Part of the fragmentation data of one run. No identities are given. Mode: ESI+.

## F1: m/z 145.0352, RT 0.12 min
56.9653, 3; 62.9293, 3; 84.9598, 100; 85.9631, 2; 86.0965, 3; 97.0075, 2; 98.0600, 1; 98.0965, 4; 99.0439, 2; 100.1120, 2; 102.9702, 26; 103.9557, 2; 120.9808, 11; 121.9661, 18; 122.0192, 38; 128.1070, 1; 135.0076, 2; 138.9915, 1

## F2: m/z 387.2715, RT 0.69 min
60.0561, 11; 70.0654, 50; 72.0810, 23; 84.0809, 27; 86.0965, 18; 88.0757, 5; 112.0868, 16; 129.1022, 9; 140.0818, 8; 157.1086, 14; 169.1335, 13; 183.1490, 6; 211.1559, 23; 225.1714, 6; 257.1598, 8; 274.1871, 23; 370.2459, 8; 387.2690, 100

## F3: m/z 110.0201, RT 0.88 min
56.9653, 9; 70.0128, 1; 72.9373, 3; 77.9989, 5; 79.0181, 15; 82.0654, 2; 86.0065, 3; 87.0041, 100; 88.0042, 3; 88.0232, 10; 90.9479, 2; 96.0093, 12; 97.0096, 3; 100.0243, 1; 105.0033, 1

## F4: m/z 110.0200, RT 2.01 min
56.9653, 11; 70.0129, 2; 72.9374, 3; 77.9989, 6; 79.0181, 16; 82.0653, 3; 86.0065, 4; 87.0042, 100; 88.0043, 3; 88.0232, 12; 90.9477, 2; 96.0094, 14; 97.0096, 3; 105.0032, 1

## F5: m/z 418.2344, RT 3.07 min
70.0654, 2; 72.0811, 2; 84.0810, 2; 86.0966, 7; 155.1179, 3; 166.0863, 5; 167.0940, 1; 193.0973, 5; 207.1126, 1; 257.1284, 3; 275.1389, 5; 276.1461, 2; 293.1493, 20; 294.1570, 100; 295.1603, 9; 296.1964, 4; 297.1998, 1; 418.2339, 74

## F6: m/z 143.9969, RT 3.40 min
56.9652, 9; 70.0128, 12; 79.0180, 80; 81.0144, 2; 84.9598, 100; 86.0965, 4; 88.0232, 58; 97.0075, 2; 97.0283, 2; 98.0601, 2; 98.0964, 5; 102.9702, 23; 120.0234, 4; 120.9808, 12; 121.9660, 7; 122.0192, 23; 128.1070, 5; 143.9968, 2

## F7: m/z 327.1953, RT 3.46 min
70.0655, 4; 72.0810, 4; 84.0810, 4; 86.0966, 5; 89.0598, 2; 120.0808, 100; 121.0648, 2; 121.0842, 5; 124.0758, 4; 147.0806, 3; 171.0805, 11; 180.1019, 34; 181.1053, 2; 202.0840, 2; 265.1586, 1; 267.1741, 9; 291.1737, 2; 309.1849, 5

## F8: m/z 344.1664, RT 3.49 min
70.0655, 1; 72.0810, 1; 84.0809, 1; 86.0965, 3; 124.0758, 2; 146.0576, 16; 147.0611, 2; 184.0734, 4; 202.0838, 100; 203.0872, 22; 204.0901, 1; 281.1620, 8; 282.1657, 3; 325.1520, 37; 326.1553, 16; 327.1590, 1

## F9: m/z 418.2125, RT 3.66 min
107.0729, 1; 120.0808, 5; 235.1230, 3; 249.1383, 2; 294.1357, 100; 295.1397, 11; 418.2126, 20

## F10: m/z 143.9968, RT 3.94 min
56.9652, 13; 62.9294, 2; 70.0128, 13; 79.0180, 100; 81.0143, 2; 84.9598, 67; 85.0179, 2; 86.0965, 2; 88.0232, 72; 97.0076, 2; 97.0285, 4; 98.0965, 4; 102.9703, 17; 120.0239, 2; 120.9809, 8; 121.9662, 11; 122.0193, 17; 128.1068, 3

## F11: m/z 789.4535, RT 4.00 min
70.0654, 2; 72.0811, 2; 84.0809, 1; 86.0964, 3; 180.1018, 1; 343.1653, 100; 344.1692, 11; 374.2070, 3; 466.2356, 5; 467.2385, 3; 499.2914, 3; 591.3176, 20; 592.3215, 3

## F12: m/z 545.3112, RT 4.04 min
70.0652, 4; 72.0809, 3; 86.0962, 5; 120.0809, 1; 124.0753, 2; 164.0706, 2; 166.0861, 7; 180.1023, 6; 271.1439, 41; 272.1468, 3; 297.1591, 59; 298.1656, 17; 405.2019, 3; 406.2122, 20; 420.2276, 28; 421.2358, 100; 422.2390, 14; 545.3098, 47

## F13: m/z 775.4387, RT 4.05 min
70.0655, 1; 72.0810, 2; 86.0966, 1; 164.0707, 1; 168.1021, 1; 180.1017, 2; 289.1187, 2; 343.1653, 100; 344.1692, 11; 360.1924, 1; 466.2336, 4; 467.2422, 2; 485.2747, 2; 591.3181, 22; 592.3214, 4

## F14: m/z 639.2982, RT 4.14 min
70.0655, 3; 86.0966, 5; 124.0759, 8; 148.0754, 5; 162.0910, 2; 164.0706, 2; 166.0863, 13; 180.1015, 11; 206.0813, 8; 209.1059, 2; 271.1437, 3; 273.1586, 8; 289.1560, 6; 301.1541, 100; 302.1571, 10; 303.1699, 6; 413.1705, 3; 431.1815, 10

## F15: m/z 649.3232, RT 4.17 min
70.0654, 4; 84.0807, 3; 86.0965, 4; 120.0806, 3; 146.0577, 9; 180.1020, 11; 184.0732, 3; 202.0837, 88; 203.0871, 4; 281.1609, 4; 299.1094, 4; 313.1516, 100; 314.1545, 9; 325.1520, 33; 347.1583, 24; 359.1598, 17; 400.1393, 3; 649.3155, 12

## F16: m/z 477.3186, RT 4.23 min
73.0287, 21; 146.0590, 12; 147.0550, 10; 202.0839, 52; 212.0709, 11; 282.1863, 10; 284.2007, 13; 285.1958, 34; 292.1693, 11; 310.1792, 18; 313.1512, 9; 325.1525, 29; 327.2063, 16; 328.1882, 11; 345.2176, 100; 346.2214, 13; 380.3313, 10; 477.3179, 22

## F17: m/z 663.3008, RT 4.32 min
86.0965, 5; 147.0656, 6; 166.0860, 3; 180.1019, 9; 202.0840, 22; 230.0783, 3; 231.1109, 5; 236.0539, 5; 313.1533, 7; 327.1687, 7; 330.0940, 11; 331.1004, 3; 343.1279, 9; 355.1649, 6; 453.1651, 8; 455.1790, 100; 456.1824, 13; 663.2923, 6

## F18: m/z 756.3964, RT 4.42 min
164.0709, 3; 166.0857, 2; 180.1020, 8; 268.1323, 2; 269.1298, 2; 301.1535, 3; 330.1577, 2; 343.1655, 100; 344.1690, 14; 454.2343, 1; 466.2343, 20; 467.2375, 3; 507.2356, 5; 508.2439, 12; 509.2459, 3; 756.3943, 2

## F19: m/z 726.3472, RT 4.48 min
70.0653, 3; 72.0812, 2; 86.0966, 3; 89.0596, 2; 180.1024, 7; 190.0838, 4; 193.2220, 2; 202.0835, 24; 313.1501, 16; 321.1577, 16; 325.1518, 13; 347.0937, 2; 365.1476, 100; 366.1520, 14; 436.1852, 9; 490.2321, 11; 613.3011, 30; 614.2943, 4

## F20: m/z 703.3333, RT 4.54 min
86.0963, 10; 180.1020, 27; 290.1031, 8; 323.1388, 10; 325.1539, 14; 353.1500, 11; 381.1438, 78; 382.1505, 22; 383.1621, 10; 401.2771, 100; 402.2817, 25; 411.1567, 43; 437.1706, 13; 453.1654, 71; 454.1721, 46; 455.1815, 71; 578.2496, 85; 703.3384, 30

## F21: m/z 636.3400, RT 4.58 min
124.0757, 12; 162.0915, 13; 166.0862, 15; 178.0863, 5; 180.1020, 23; 204.1016, 16; 206.0814, 30; 220.0972, 39; 221.1002, 11; 222.1123, 9; 223.1078, 100; 224.0918, 23; 224.1110, 5; 301.1539, 54; 302.1569, 11; 303.1698, 6; 345.1819, 13; 346.1784, 15

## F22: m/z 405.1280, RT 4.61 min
146.0577, 12; 147.0662, 2; 162.1122, 3; 180.1020, 4; 184.0738, 3; 202.0839, 100; 203.0872, 5; 281.1286, 5; 281.1619, 4; 325.1519, 30; 326.1571, 3; 387.2509, 14

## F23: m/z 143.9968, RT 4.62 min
56.9652, 11; 62.9294, 4; 70.0129, 11; 79.0181, 100; 80.0160, 1; 81.0144, 2; 84.9598, 38; 86.0965, 2; 88.0232, 64; 90.0195, 1; 97.0285, 3; 98.0602, 1; 98.0963, 3; 102.9703, 8; 103.9556, 2; 120.9809, 5; 121.9661, 26; 122.0192, 9

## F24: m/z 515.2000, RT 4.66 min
59.0497, 4; 72.0815, 3; 81.9401, 2; 86.0966, 12; 95.0854, 2; 109.1008, 3; 136.0471, 2; 142.9387, 100; 147.1169, 2; 162.1130, 5; 166.0861, 4; 180.1014, 3; 221.8878, 2; 395.2553, 35; 396.2589, 3; 441.9725, 3

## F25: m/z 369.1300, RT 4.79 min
72.0812, 1; 80.9120, 1; 90.9767, 1; 109.1009, 1; 121.0655, 1; 123.0797, 1; 183.1497, 1; 222.0428, 3; 224.0585, 1; 240.0542, 15; 258.0649, 1; 329.1184, 6; 347.1281, 22; 365.1388, 4; 369.1311, 100

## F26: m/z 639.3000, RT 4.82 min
73.0287, 2; 80.0546, 1; 87.0440, 2; 89.0598, 7; 124.0758, 2; 133.0858, 4; 180.1020, 8; 271.1434, 1; 273.1594, 5; 301.1541, 100; 302.1577, 11; 303.1695, 5; 371.1596, 1; 413.1693, 6; 431.1816, 14; 432.1853, 1

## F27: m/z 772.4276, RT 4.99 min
124.0755, 13; 138.0916, 1; 180.1019, 100; 181.1056, 6; 303.1698, 34; 304.1734, 2; 345.1812, 7; 357.1810, 75; 358.1867, 21; 482.2657, 20; 483.2685, 1

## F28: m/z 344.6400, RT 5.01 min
89.0596, 2; 120.0809, 1; 124.0757, 11; 125.0841, 4; 126.0913, 1; 138.0909, 2; 166.0862, 7; 180.1019, 100; 181.1053, 10; 291.0788, 3; 303.0786, 3; 303.1696, 21; 304.1737, 3; 317.0952, 1; 319.1115, 6; 320.1123, 1; 325.1293, 3

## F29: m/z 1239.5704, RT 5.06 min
180.1018, 38; 284.1056, 5; 303.1683, 8; 307.8226, 5; 313.0639, 6; 319.1104, 9; 345.0889, 49; 357.0894, 33; 363.1007, 78; 375.1011, 10; 397.0850, 81; 398.0928, 48; 399.0981, 37; 415.0945, 8; 468.1591, 18; 522.1674, 59; 523.1724, 11; 647.2535, 100

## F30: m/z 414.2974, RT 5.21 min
80.9477, 1; 81.0699, 1; 89.0601, 1; 90.9765, 1; 109.1007, 1; 123.1167, 1; 124.0756, 1; 150.0476, 1; 159.1167, 1; 272.2308, 1; 284.8041, 1; 414.3019, 100

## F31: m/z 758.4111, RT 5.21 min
58.9843, 4; 164.0705, 24; 166.0870, 5; 180.1016, 89; 301.7850, 4; 303.1687, 17; 343.1649, 59; 344.1728, 60; 345.1757, 4; 385.3108, 4; 468.2490, 100; 469.2531, 9

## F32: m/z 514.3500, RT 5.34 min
61.0534, 5; 79.0305, 5; 81.0701, 7; 95.0858, 5; 341.2466, 6; 374.1298, 6; 431.2443, 6; 492.8020, 6; 514.3547, 100

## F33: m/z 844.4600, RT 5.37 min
66.9551, 2; 145.1015, 3; 162.1125, 100; 188.0567, 3; 267.2177, 3; 309.2574, 4; 363.3069, 3; 391.2837, 3; 392.2894, 4; 428.1191, 2; 453.1886, 53; 453.2902, 3; 454.1931, 18

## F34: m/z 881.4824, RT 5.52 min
124.0751, 6; 135.8642, 5; 166.0860, 24; 180.1019, 100; 241.1336, 7; 287.1393, 72; 288.1415, 5; 289.1530, 18; 299.1376, 58; 301.1540, 75; 303.1695, 72; 304.1747, 5; 343.1637, 32; 454.2345, 7; 464.2177, 9; 466.2339, 7

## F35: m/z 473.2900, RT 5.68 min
59.9061, 2; 69.0704, 4; 80.0525, 3; 80.9480, 100; 81.0699, 3; 94.0929, 2; 123.0681, 3; 205.1217, 3; 266.2307, 3; 380.3716, 3; 413.2374, 18; 414.2397, 12; 431.2485, 25; 432.2504, 13; 437.2647, 5; 449.2585, 48; 450.2599, 22; 468.2698, 4

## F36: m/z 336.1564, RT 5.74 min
335.1446, 14; 335.2192, 2; 335.2658, 4; 336.1568, 100

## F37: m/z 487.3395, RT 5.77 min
90.9766, 16; 162.1118, 3; 245.7710, 3; 282.9070, 4; 487.3404, 100

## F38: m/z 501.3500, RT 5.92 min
65.0062, 5; 105.0045, 5; 128.8624, 5; 210.9557, 5; 317.2005, 5; 337.2711, 10; 351.3525, 6; 501.3545, 100

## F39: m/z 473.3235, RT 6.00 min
63.9674, 3; 64.9779, 18; 69.9991, 3; 90.9765, 4; 191.1065, 5; 200.9527, 6; 213.8091, 3; 337.2731, 6; 473.3241, 100

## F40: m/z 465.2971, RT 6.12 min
84.8749, 2; 91.8874, 2; 96.9887, 1; 110.0951, 2; 191.1045, 36; 267.1203, 2; 288.8536, 2; 291.0882, 2; 315.2298, 3; 465.2972, 100

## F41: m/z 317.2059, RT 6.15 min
67.9940, 2; 90.9769, 3; 167.0565, 3; 291.9518, 3; 317.2059, 100

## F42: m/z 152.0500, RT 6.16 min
58.0656, 21; 59.0734, 32; 87.0040, 7; 88.0043, 77; 88.0230, 13; 89.0019, 13; 97.0096, 51; 98.0073, 6; 100.0143, 15; 100.0243, 6; 111.0202, 13; 111.9683, 4; 115.9640, 20; 116.9720, 4; 128.0191, 8; 133.9750, 8; 138.9799, 7; 152.0473, 100

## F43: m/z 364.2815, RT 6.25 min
81.9661, 1; 90.9766, 12; 131.1501, 2; 134.0551, 2; 134.9189, 2; 158.9639, 3; 364.2823, 100

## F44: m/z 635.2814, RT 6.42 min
57.0448, 2; 85.9813, 3; 89.0596, 12; 90.9768, 9; 133.0855, 3; 158.9648, 4; 210.0504, 5; 211.0579, 11; 212.0651, 12; 224.0658, 77; 225.0698, 4; 226.9518, 4; 335.1338, 100; 336.1352, 4; 347.1336, 29; 511.2048, 3; 635.2771, 3

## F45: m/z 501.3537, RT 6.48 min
89.0595, 2; 98.9775, 1; 104.1069, 5; 204.8873, 1; 247.7501, 2; 269.7663, 2; 337.2704, 2; 443.2523, 2; 501.3518, 100

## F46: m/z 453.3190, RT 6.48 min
75.0674, 4; 89.0597, 4; 90.9768, 3; 115.0367, 29; 208.1580, 4; 343.4022, 4; 344.1812, 3; 371.6652, 4; 379.7320, 3; 453.3186, 100

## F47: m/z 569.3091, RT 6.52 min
87.0443, 3; 89.0597, 10; 133.0861, 4; 142.9385, 100; 144.9354, 3; 146.0574, 9; 170.1436, 3; 191.0910, 3; 202.0839, 48; 203.0866, 3; 252.9019, 3; 313.1520, 41; 317.0562, 2; 325.1520, 31; 333.7397, 2; 438.6505, 2; 486.5425, 3; 569.3067, 3

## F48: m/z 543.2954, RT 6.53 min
100.9409, 1; 114.9735, 1; 124.0758, 3; 180.1021, 65; 181.1063, 3; 225.1022, 18; 238.1102, 2; 239.1179, 7; 251.1178, 3; 253.1336, 100; 254.1365, 9; 303.1692, 23; 403.1876, 2; 418.2126, 13; 422.2325, 2; 476.3829, 2

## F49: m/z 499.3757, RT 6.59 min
90.9767, 100; 158.9644, 77; 191.1434, 5; 226.9516, 75; 333.7001, 5; 407.1814, 6; 469.3622, 6

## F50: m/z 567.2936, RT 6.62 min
90.9767, 4; 142.9387, 7; 146.0577, 12; 184.0734, 3; 188.0683, 6; 202.0838, 100; 203.0873, 5; 226.9518, 2; 277.1307, 3; 281.1625, 6; 313.1516, 85; 314.1545, 7; 325.1519, 56; 326.1558, 5; 398.2213, 6; 442.2100, 6; 443.2127, 4; 567.2957, 10

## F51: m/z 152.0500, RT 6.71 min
58.0656, 21; 59.0734, 26; 78.9990, 4; 87.0042, 13; 88.0043, 100; 89.0020, 13; 89.0597, 4; 97.0096, 63; 98.0071, 12; 100.0144, 21; 100.0243, 4; 109.0194, 5; 111.0201, 21; 115.9641, 21; 128.0196, 7; 133.9745, 14; 138.9802, 10; 152.0473, 84

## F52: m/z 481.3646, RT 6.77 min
63.9789, 1; 90.9768, 8; 104.1067, 2; 115.0853, 2; 310.3107, 6; 345.2399, 2; 397.3079, 13; 421.8445, 2; 481.3666, 100

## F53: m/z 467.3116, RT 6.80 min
54.0335, 1; 64.9778, 2; 83.9828, 1; 89.0597, 2; 90.9765, 2; 141.9222, 1; 264.8674, 1; 317.2451, 33; 318.2475, 13; 467.3120, 100

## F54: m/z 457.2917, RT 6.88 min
81.0311, 4; 90.9762, 5; 107.9665, 3; 115.0362, 5; 158.0334, 5; 184.8890, 21; 199.0724, 11; 252.8753, 13; 279.2277, 4; 319.2611, 7; 321.2762, 100; 322.2809, 40

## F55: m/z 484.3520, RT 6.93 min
62.0939, 1; 66.0722, 1; 90.9766, 1; 202.1425, 1; 301.0450, 1; 310.7463, 1; 321.2761, 64; 322.2804, 5; 397.3971, 1; 472.0044, 1; 484.3523, 100

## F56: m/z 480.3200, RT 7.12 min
68.0413, 3; 81.0701, 5; 89.0082, 3; 140.0684, 3; 165.0909, 39; 192.8449, 3; 305.1197, 3; 317.2451, 100; 318.2466, 4; 387.2878, 6; 480.3193, 96

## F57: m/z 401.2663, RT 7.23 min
50.0795, 3; 56.0196, 4; 62.9818, 3; 72.0816, 4; 77.9566, 3; 90.9767, 17; 102.0198, 4; 128.9535, 8; 129.9878, 40; 131.1180, 7; 158.9645, 5; 280.0354, 5; 401.2657, 100

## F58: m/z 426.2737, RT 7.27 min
59.9981, 3; 90.9769, 7; 140.9661, 4; 172.0490, 5; 277.2136, 17; 426.2744, 100

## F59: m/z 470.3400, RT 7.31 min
52.8989, 3; 89.0486, 4; 90.9768, 7; 129.9874, 33; 158.9640, 5; 171.8872, 4; 213.0890, 7; 265.9610, 8; 315.1003, 4; 321.2755, 68; 470.3359, 100

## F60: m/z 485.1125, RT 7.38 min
51.0581, 4; 51.9428, 4; 98.0914, 5; 131.8824, 5; 168.7946, 5; 175.0159, 5; 321.2771, 34; 322.2808, 6; 485.1150, 100

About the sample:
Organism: Homo sapiens
MS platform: Q Exactive
Preparation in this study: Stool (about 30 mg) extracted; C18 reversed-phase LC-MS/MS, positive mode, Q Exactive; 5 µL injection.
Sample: method: C18 reversed-phase, positive mode, Q Exactive; clinical group: inflammatory bowel disease; material: feces
Dataset: SEED - Hyperbaric
